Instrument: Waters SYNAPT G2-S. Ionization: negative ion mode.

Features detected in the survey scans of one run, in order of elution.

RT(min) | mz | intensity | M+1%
3.85 | 282.8551 | 1.6e2 | -
3.85 | 246.8623 | 1.4e2 | -
3.85 | 340.8655 | 1.4e2 | -
3.85 | 365.8064 | 1.3e2 | -
3.85 | 444.8638 | 1.3e2 | -
3.85 | 290.9352 | 9.8e1 | -
3.85 | 165.9016 | 9.6e1 | -
3.87 | 294.8822 | 1.4e2 | -
3.87 | 166.9100 | 1.4e2 | -
3.87 | 413.8028 | 1.2e2 | -
3.87 | 281.8334 | 1.0e2 | -
3.87 | 374.8535 | 9.8e1 | -
3.87 | 377.8554 | 9.1e1 | -
3.87 | 396.8451 | 8.7e1 | -
3.88 | 238.8698 | 2.3e2 | -
3.88 | 196.8850 | 2.3e2 | -
3.88 | 384.8651 | 1.3e2 | -
3.88 | 262.8672 | 1.2e2 | -
3.88 | 588.8320 | 7.9e1 | -
3.90 | 248.9103 | 2.2e2 | -
3.90 | 491.7944 | 1.1e2 | -
3.90 | 329.8714 | 9.4e1 | -
3.90 | 166.9325 | 8.1e1 | -
3.92 | 536.8172 | 1.1e2 | -
3.92 | 358.8430 | 9.1e1 | -
3.93 | 232.9217 | 2.5e2 | -
3.93 | 176.8979 | 1.5e2 | -
3.93 | 247.8544 | 1.3e2 | -
3.93 | 338.8149 | 1.2e2 | -
3.93 | 148.8988 | 9.1e1 | -
3.95 | 150.9148 | 2.7e2 | -
3.95 | 278.9108 | 1.6e2 | -
3.95 | 118.9423 | 1.4e2 | -
3.95 | 306.8585 | 1.4e2 | -
3.95 | 187.8803 | 1.1e2 | -
3.95 | 177.9010 | 1.1e2 | -
3.95 | 289.9346 | 1.1e2 | -
3.95 | 215.0005 | 1.1e2 | -
3.97 | 200.8794 | 2.0e2 | -
3.97 | 245.8769 | 1.5e2 | -
